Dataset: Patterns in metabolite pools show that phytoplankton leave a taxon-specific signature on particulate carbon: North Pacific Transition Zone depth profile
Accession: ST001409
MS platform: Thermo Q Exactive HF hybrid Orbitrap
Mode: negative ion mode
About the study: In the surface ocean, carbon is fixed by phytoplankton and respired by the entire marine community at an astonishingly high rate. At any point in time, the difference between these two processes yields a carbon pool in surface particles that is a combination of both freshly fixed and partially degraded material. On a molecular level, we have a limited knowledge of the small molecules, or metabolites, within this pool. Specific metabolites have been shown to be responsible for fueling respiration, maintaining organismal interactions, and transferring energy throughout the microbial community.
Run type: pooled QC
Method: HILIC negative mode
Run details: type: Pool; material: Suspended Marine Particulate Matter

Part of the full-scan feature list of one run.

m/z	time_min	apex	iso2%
96.969	0.08	6.9e6	-
83.024	0.08	6.5e6	-
80.964	0.08	6.5e6	-
96.987	0.08	3.0e6	-
98.966	0.08	2.4e6	-
145.051	0.08	1.9e6	-
82.029	0.08	1.6e6	-
122.035	0.08	1.5e6	-
84.990	0.08	1.4e6	-
131.035	0.08	1.4e6	-
100.001	0.08	1.4e6	-
86.024	0.08	1.1e6	-
98.024	0.08	9.0e5	-
69.008	0.08	8.3e5	-
157.051	0.08	7.4e5	-
171.067	0.08	7.0e5	-
72.008	0.08	5.8e5	-
74.024	0.12	1.2e6	-
116.928	0.13	2.8e7	-
134.894	0.13	4.0e6	-
117.928	0.13	3.2e6	-
283.265	0.13	2.2e6	-
255.233	0.13	1.8e6	-
114.933	0.13	1.4e6	-
78.918	0.13	1.1e6	-
99.925	0.13	7.4e5	-
60.983	0.13	6.7e5	-
118.926	0.13	6.6e5	-
96.969	0.15	3.6e6	-
98.966	0.15	1.5e6	-
80.916	0.15	1.2e6	-
94.913	0.15	5.1e5	-
75.008	0.16	8.6e5	-
103.039	0.18	1.7e6	-
60.992	0.20	7.5e8	-
80.011	0.20	3.6e6	-
145.983	0.20	9.5e5	-
60.008	0.24	4.2e6	-
212.075	0.27	4.9e7	4
156.012	0.27	4.0e6	-
210.059	0.27	6.4e5	-
61.115	0.29	8.8e5	-
106.040	0.32	3.7e6	-
107.035	0.32	9.5e5	-
73.028	0.32	8.5e5	-
87.044	0.32	7.2e5	-
109.040	0.32	6.8e5	-
93.034	0.32	6.7e5	-
80.964	0.33	3.3e6	-
61.001	0.35	1.3e6	-
61.996	0.35	1.0e6	-
91.021	0.38	5.4e5	-
114.935	0.39	2.6e6	-
60.967	0.44	1.0e6	-
61.017	0.44	9.2e5	-
124.001	0.44	6.1e5	-
312.012	0.44	5.9e5	-
61.003	0.50	5.1e5	-
116.928	0.60	3.9e6	-
60.983	0.60	1.0e6	-
123.901	0.63	6.7e5	-
60.983	0.68	1.2e6	-
61.002	0.68	6.5e5	-
60.983	0.74	1.2e6	-
60.870	0.77	7.4e5	-
60.983	0.85	1.0e6	-
114.935	0.86	2.5e6	-
106.040	0.88	3.9e6	-
83.024	0.88	1.6e6	-
107.035	0.88	8.4e5	-
109.040	0.88	8.3e5	-
91.029	0.88	5.9e5	-
82.040	0.88	5.8e5	-
60.983	0.95	1.1e6	-
60.967	1.01	1.3e6	-
114.935	1.21	2.6e6	-
114.935	1.27	2.4e6	-
60.870	1.29	6.6e5	-
60.967	1.36	1.3e6	-
61.017	1.36	6.2e5	-
61.002	1.38	5.2e5	-
106.040	1.41	1.1e6	-
60.983	1.45	6.0e5	-
60.983	1.51	1.1e6	-
60.870	1.51	7.8e5	-
60.983	1.62	1.1e6	-
199.170	1.64	6.8e5	-
61.002	1.64	5.0e5	-
114.935	1.68	2.6e6	-
186.154	1.70	5.3e5	-
171.139	1.71	8.1e5	-
157.123	1.76	3.3e6	-
172.139	1.76	1.2e6	-
165.040	1.76	5.4e5	-
114.935	1.84	2.4e6	-
143.107	1.87	1.2e6	-
60.967	1.91	1.0e6	-
60.008	2.02	2.4e6	-
206.047	2.02	6.3e5	-
129.091	2.02	5.9e5	-
103.039	2.07	1.8e6	-
106.040	2.08	2.0e6	-
107.035	2.08	4.7e5	-
60.983	2.13	1.2e6	-
114.935	2.14	2.8e6	-
60.008	2.17	2.5e6	-
60.870	2.21	7.5e5	-
115.076	2.22	2.2e6	-
91.021	2.25	3.5e6	-
60.983	2.28	9.7e5	-
237.125	2.28	7.5e5	-
100.960	2.28	5.5e5	-
106.040	2.30	3.1e6	-
83.024	2.30	8.5e5	-
107.035	2.30	7.8e5	-
109.040	2.30	6.0e5	-
114.935	2.31	1.3e6	-
100.985	2.33	2.8e6	-
61.017	2.36	8.5e5	-
61.987	2.42	2.5e6	-
114.935	2.45	1.4e6	-
96.969	2.45	1.1e6	-
106.040	2.56	2.7e6	-
107.035	2.56	6.6e5	-
114.935	2.59	1.8e6	-
61.017	2.59	8.8e5	-
96.969	2.63	1.1e6	-
60.008	2.65	3.2e6	-
60.983	2.68	9.3e5	-
114.935	2.73	2.6e6	-
60.983	2.77	1.1e6	-
106.040	2.79	3.4e6	-
83.024	2.79	1.2e6	-
107.035	2.79	7.0e5	-
82.040	2.79	4.9e5	-
103.039	2.85	1.8e6	-
60.870	2.92	7.6e5	-
60.983	3.03	1.1e6	-
106.040	3.12	1.1e6	-
121.029	3.15	4.7e5	-
60.967	3.21	1.1e6	-
61.017	3.23	9.3e5	-
60.870	3.23	7.7e5	-
106.040	3.24	1.2e6	-
60.983	3.31	1.1e6	-
116.934	3.32	1.5e6	-
60.870	3.32	7.3e5	-
337.907	3.34	2.8e6	44
114.935	3.35	3.5e6	-
100.985	3.35	1.4e6	-
83.024	3.38	5.7e5	-
61.018	3.43	5.5e5	-
114.935	3.46	1.9e6	-
60.967	3.54	1.3e6	-
60.983	3.58	1.0e6	-
106.040	3.60	3.9e6	-
107.035	3.60	8.6e5	-
132.056	3.60	5.2e5	-
91.029	3.60	4.7e5	-
83.024	3.69	1.4e6	-
114.935	3.70	1.8e6	-
60.983	3.70	1.2e6	-
61.001	3.73	7.0e5	-
106.040	3.77	2.8e6	-
61.001	3.77	1.2e6	-
107.035	3.77	6.9e5	-
60.983	3.80	1.3e6	-
106.040	3.87	2.7e6	-
107.035	3.87	8.0e5	-
60.870	3.90	6.6e5	-
60.967	3.95	1.3e6	-
61.018	3.95	6.5e5	-
96.959	3.97	7.4e5	-
103.039	4.03	1.4e6	-
61.017	4.03	8.2e5	-
100.985	4.04	1.2e6	-
83.024	4.06	8.3e5	-
106.040	4.07	2.1e6	-
114.935	4.12	6.6e5	-
248.974	4.14	1.5e7	-
106.040	4.18	2.1e6	-
114.935	4.18	1.7e6	-
103.039	4.21	1.5e6	-
60.870	4.30	7.4e5	-
61.002	4.36	7.8e5	-
106.040	4.38	2.0e6	-
107.035	4.38	6.6e5	-
116.934	4.39	1.8e6	-
60.983	4.39	1.2e6	-
123.901	4.39	6.0e5	-
114.935	4.41	3.4e6	-
115.076	4.41	5.5e5	-
337.907	4.43	2.7e6	-
203.869	4.43	4.8e5	-
83.024	4.47	7.7e5	-
60.983	4.50	9.7e5	-
61.017	4.50	7.2e5	-
103.039	4.52	1.5e6	-
339.905	4.53	1.2e6	-
61.115	4.59	8.3e5	-
